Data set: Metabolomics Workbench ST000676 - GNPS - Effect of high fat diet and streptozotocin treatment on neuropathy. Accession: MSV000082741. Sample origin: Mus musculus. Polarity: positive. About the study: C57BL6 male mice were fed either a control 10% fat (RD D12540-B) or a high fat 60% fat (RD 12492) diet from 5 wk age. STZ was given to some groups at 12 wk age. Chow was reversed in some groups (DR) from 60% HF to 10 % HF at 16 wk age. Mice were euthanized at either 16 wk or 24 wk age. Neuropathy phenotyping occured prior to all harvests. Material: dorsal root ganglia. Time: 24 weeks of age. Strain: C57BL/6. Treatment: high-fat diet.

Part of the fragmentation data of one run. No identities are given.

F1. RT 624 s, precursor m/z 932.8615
74.0973;43 / 88.1139;13 / 102.1290;206 / 197.0794;13 / 357.4037;10
536.6009;28 / 536.6218;63 / 537.6069;35 / 575.5060;16 / 587.5258;10
601.5287;45 / 650.6488;10 / 845.6589;35 / 874.6929;8 / 915.7619;12
929.8165;12 / 929.8488;17 / 932.8557;999

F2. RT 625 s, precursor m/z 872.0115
184.0708;872 / 185.0722;51 / 263.2287;60 / 339.2730;91 / 536.6068;158
537.6273;115 / 573.4940;671 / 573.5262;59 / 574.4798;237 / 574.5068;89
575.5066;999 / 576.5063;30 / 577.5258;119 / 593.6562;302 / 599.4968;485
600.4836;182 / 601.4962;91 / 601.5162;59 / 601.5405;61 / 601.5716;61
603.5517;30 / 687.6434;470 / 853.8394;36 / 854.7009;163 / 854.7367;507
855.7108;72 / 855.7468;272 / 857.7579;109

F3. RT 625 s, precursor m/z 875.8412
121.1017;10 / 123.1171;11 / 135.1169;13 / 239.2360;25 / 240.2407;11
245.2262;24 / 246.2300;13 / 247.2415;10 / 263.2376;77 / 264.2405;35
265.2531;42 / 266.2565;21 / 313.2746;41 / 314.2779;25 / 319.2623;14
337.2735;17 / 339.2891;34 / 340.2921;21 / 573.4901;45 / 574.4927;84
574.6702;11 / 575.5025;718 / 576.5054;943 / 577.5174;628 / 578.5205;835
580.5316;13 / 600.5986;14 / 601.5183;688 / 602.5219;999 / 603.5359;175
604.5363;333 / 690.6486;12 / 840.7545;73 / 858.7629;441 / 872.9912;58

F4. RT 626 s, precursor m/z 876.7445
239.2358;13 / 245.2257;10 / 263.2353;38 / 264.2400;32 / 265.2500;29
266.2553;16 / 313.2730;17 / 314.2770;15 / 339.2880;14 / 340.2916;15
573.4880;11 / 574.4900;39 / 575.5027;366 / 576.5062;907 / 577.5103;999
578.5210;738 / 579.5246;740 / 601.5187;277 / 602.5220;846 / 603.5253;942
604.5383;149 / 605.5404;176 / 841.7521;47 / 858.7623;13 / 859.7660;319
873.9871;42

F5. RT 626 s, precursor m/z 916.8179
59.0625;19 / 610.8757;25 / 611.8778;314 / 612.8851;999 / 613.8910;572
614.8924;62 / 916.8184;326

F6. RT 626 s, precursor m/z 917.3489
610.9014;17 / 611.8806;150 / 612.8854;915 / 613.8922;676 / 614.8956;93
914.4130;18 / 917.3466;999

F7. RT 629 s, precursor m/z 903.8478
263.2362;14 / 264.2391;20 / 265.2484;21 / 266.2538;16 / 339.2883;17
340.2931;18 / 577.5118;22 / 578.5177;36 / 579.5234;27 / 580.5296;19
599.5029;15 / 600.5040;62 / 601.5144;244 / 602.5199;616 / 603.5253;999
604.5300;998 / 605.5403;579 / 606.5432;479 / 607.5532;33 / 608.5579;28
628.5428;16 / 629.5371;45 / 630.5452;49 / 868.7715;52 / 885.7872;22
886.7849;404 / 900.9179;30

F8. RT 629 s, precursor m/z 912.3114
589.5113;12 / 591.5303;44 / 603.5323;8 / 604.5224;14 / 605.5427;20
606.8362;22 / 607.8541;188 / 608.8546;169 / 609.8654;197 / 610.8730;140
611.8777;89 / 612.8820;68 / 613.5204;15 / 613.8704;6 / 613.9028;14
615.5322;20 / 625.5201;21 / 627.5433;6 / 639.5422;8 / 895.7718;16
912.3129;999

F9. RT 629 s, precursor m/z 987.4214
88.1132;76 / 102.1322;11 / 104.0705;14 / 625.5156;12 / 872.7190;32
905.7576;693 / 905.8274;11 / 929.7214;11 / 929.7552;34 / 929.7922;7
970.6027;11 / 987.4290;999

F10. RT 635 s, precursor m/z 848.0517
71.0913;36 / 184.0767;388 / 185.0768;59 / 339.2912;158 / 547.4516;151
547.4789;50 / 548.4520;101 / 548.4784;378 / 549.4816;500 / 549.5062;151
550.4734;101 / 550.4893;504 / 550.5090;101 / 551.4888;292 / 551.5200;252
573.4792;463 / 574.4788;77 / 574.4927;456 / 574.5173;103 / 575.4565;155
575.4926;888 / 575.5175;655 / 575.5353;295 / 576.5086;999 / 577.5161;155
602.5192;686 / 603.5547;132 / 661.6140;498 / 662.6084;360 / 662.6232;221
662.6400;221 / 746.8115;353 / 760.5779;119 / 760.8387;297

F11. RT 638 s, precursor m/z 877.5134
239.2366;18 / 263.2370;17 / 265.2526;42 / 266.2564;19 / 313.2749;17
339.2892;17 / 575.5036;266 / 576.5073;413 / 577.5181;895 / 578.5211;999
579.5340;196 / 580.5374;308 / 602.6083;12 / 603.5342;714 / 604.5378;907
605.5485;49 / 606.5527;87 / 842.7671;14 / 860.7795;119 / 874.9976;41

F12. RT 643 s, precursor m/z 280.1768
93.0344;11 / 121.0286;52 / 122.0324;37 / 149.0235;992 / 150.0266;999
205.0865;57 / 206.0898;166

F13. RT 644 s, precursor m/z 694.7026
95.0862;8 / 109.1019;15 / 123.1204;6 / 137.1332;9 / 151.1464;9
253.2573;12 / 263.2692;18 / 281.2856;40 / 282.3147;33 / 319.3362;32
319.3622;11 / 323.3304;102 / 337.3481;102 / 338.3797;34 / 369.3505;37
370.3558;120 / 371.3614;64 / 379.3964;140 / 396.4263;7 / 407.2612;21
538.6115;8 / 579.5350;593 / 606.6302;11 / 606.6608;42 / 634.6166;9
634.6458;18 / 634.6713;14 / 648.7153;6 / 676.6939;370 / 677.5418;13
677.6924;11 / 694.7063;999

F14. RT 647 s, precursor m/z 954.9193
564.6438;999 / 603.5347;19 / 605.5508;84 / 607.5670;18 / 625.5202;13
627.5331;37 / 631.5649;19 / 633.5798;82 / 653.5479;120 / 655.5669;73
657.5787;18 / 681.5721;14 / 937.8201;100

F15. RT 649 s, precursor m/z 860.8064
184.0720;31 / 535.5161;9 / 537.5128;34 / 537.5347;24 / 561.5196;282
563.5412;518 / 564.6430;25 / 565.5302;8 / 565.5552;52 / 565.5915;8
566.6545;40 / 573.4764;10 / 575.5057;110 / 577.4888;10 / 577.5137;36
577.5350;23 / 578.5182;16 / 580.6356;12 / 581.6395;13 / 582.6409;31
587.5413;233 / 589.5070;15 / 589.5556;97 / 601.5204;72 / 603.5314;219
675.6284;364 / 800.5255;16 / 800.8370;9 / 825.8513;31 / 842.7725;12
842.9146;20 / 843.7829;138 / 843.8359;12 / 843.8583;16 / 843.9120;15
860.7985;999

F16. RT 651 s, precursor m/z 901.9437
184.0722;15 / 263.2406;14 / 265.2553;12 / 339.2902;19 / 579.5344;40
599.5089;17 / 600.5061;39 / 601.5196;528 / 602.5231;999 / 603.5360;392
604.5380;506 / 605.5525;16 / 884.7852;169 / 898.9190;13 / 901.9384;17

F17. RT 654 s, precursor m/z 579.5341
253.2523;15 / 301.1414;438 / 577.6852;9 / 577.8191;10 / 579.5349;999

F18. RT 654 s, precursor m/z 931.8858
265.2524;14 / 601.5191;67 / 602.5209;122 / 603.5344;305 / 604.5385;555
605.5518;41 / 606.5516;68 / 607.5663;14 / 608.5670;26 / 629.5479;96
630.5534;183 / 631.5655;491 / 632.5699;999 / 633.5824;74 / 634.5841;160
658.5851;26 / 871.7750;26 / 896.8173;20 / 914.8204;152 / 928.8803;15

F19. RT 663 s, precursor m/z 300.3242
57.0710;8 / 69.0733;9 / 85.1006;15 / 88.1111;14 / 89.0582;6
98.9803;6 / 107.0868;7 / 180.9777;8 / 187.9997;9 / 197.9436;16
198.9039;9 / 199.1368;9 / 239.9862;30 / 239.9982;14 / 265.2644;8
282.3202;104 / 283.1707;43 / 283.1864;33 / 283.2270;10 / 283.2627;16
300.3262;999

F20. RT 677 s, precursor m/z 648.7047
83.0855;6 / 264.2676;11 / 272.2936;14 / 338.3702;37 / 340.3922;18
352.3757;6 / 356.4038;6 / 370.3172;7 / 618.6832;8 / 630.6147;33
631.6823;140 / 648.7088;999

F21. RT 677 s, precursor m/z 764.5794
88.1088;7 / 101.1091;7 / 102.1287;97 / 184.0704;12 / 185.0837;20
579.5321;83 / 610.6533;7 / 623.4988;118 / 623.5516;18 / 663.4437;38
747.7601;10 / 764.5725;999

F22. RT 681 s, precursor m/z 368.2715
88.1136;999 / 89.1163;510 / 90.1188;56 / 101.0569;31 / 102.0954;14
102.1256;16 / 104.9891;16 / 121.1053;17 / 161.1467;20 / 198.1273;17
199.9635;59 / 199.9803;11 / 200.1400;11 / 307.9098;21 / 323.3212;113
351.2450;22 / 368.2696;575

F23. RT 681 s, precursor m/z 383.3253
104.9943;18 / 157.1001;10 / 247.2404;10 / 301.1421;999 / 301.2149;13
365.3163;13

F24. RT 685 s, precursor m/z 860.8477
184.0696;22 / 184.0810;9 / 339.2893;15 / 340.3637;11 / 531.5325;9
533.5283;65 / 559.5500;57 / 561.4869;15 / 561.5613;252 / 563.5012;25
563.5747;266 / 573.4828;12 / 575.5743;12 / 587.5417;25 / 587.5771;133
589.5192;9 / 589.5950;175 / 603.5930;13 / 617.6076;9 / 620.7110;61
621.7217;19 / 622.6873;22 / 661.6078;11 / 675.6262;538 / 676.6208;10
773.5124;14 / 775.5657;17 / 802.8612;9 / 802.8841;41 / 825.8233;9
843.6255;18 / 843.7936;11 / 843.8419;19 / 843.8729;23 / 843.9011;41
860.8459;999

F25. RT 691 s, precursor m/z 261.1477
88.1153;211 / 98.9762;999 / 99.9799;135 / 100.9869;90 / 141.0046;213
156.9739;394 / 158.9937;283 / 160.0047;85 / 200.9202;64 / 201.0633;127
201.0799;255 / 220.0661;200 / 220.0944;266 / 226.1918;135

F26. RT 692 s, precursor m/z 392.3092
57.0718;19 / 71.0868;31 / 72.0893;11 / 113.1322;24 / 114.1347;12
121.0277;20 / 122.0310;13 / 149.0228;999 / 150.0258;497 / 167.0333;142
168.0368;60 / 261.1494;13 / 262.1511;26 / 279.1577;42 / 280.1634;69

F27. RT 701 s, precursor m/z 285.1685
84.0860;15 / 88.1110;26 / 98.9774;21 / 120.9639;19 / 123.0749;12
142.0806;13 / 155.0315;181 / 155.0823;25 / 165.0047;60 / 173.0441;28
181.0164;76 / 183.1181;18 / 183.9506;16 / 183.9767;10 / 184.1096;39
198.1295;17 / 200.1878;19 / 201.1188;25 / 201.1255;11 / 203.0390;31
203.1007;14 / 224.9772;11 / 225.0037;14 / 225.0200;14 / 225.0522;33
225.0675;13 / 225.1392;52 / 226.9955;438 / 229.1027;105 / 243.1344;37
267.1716;20 / 267.2346;12 / 267.2657;15 / 268.1547;17 / 268.2438;22
285.1677;999

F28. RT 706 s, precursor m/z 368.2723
88.1128;999 / 89.0748;16 / 89.1159;468 / 90.0688;10 / 90.1200;64
102.0881;16 / 102.1253;39 / 166.9863;17 / 199.9655;37 / 199.9782;18
282.3221;19 / 307.9523;14 / 323.3176;48 / 333.2719;42

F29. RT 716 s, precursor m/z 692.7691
244.2632;20 / 272.2945;20 / 282.3154;66 / 286.3102;30 / 300.3259;37
301.1417;103 / 302.1444;75 / 312.3622;10 / 328.3572;13 / 352.3956;5
370.4014;7 / 413.2666;214 / 414.2695;329 / 436.4893;5 / 454.5000;6
496.5447;5 / 538.5938;17 / 562.6348;5 / 577.5195;303 / 604.6782;14
675.4918;14 / 692.7634;999

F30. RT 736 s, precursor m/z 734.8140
184.0723;125 / 244.2641;35 / 272.2939;9 / 282.3155;23 / 286.3107;9
300.3245;7 / 310.3455;15 / 312.3645;12 / 328.3574;19 / 604.6708;7
646.7289;5 / 734.8107;999

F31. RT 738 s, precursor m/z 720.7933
272.2944;182 / 300.3258;97 / 310.3457;9 / 314.3435;9 / 338.3806;10
340.3936;18 / 356.3870;22 / 579.5356;29 / 605.5500;162 / 703.5341;7
720.7955;999
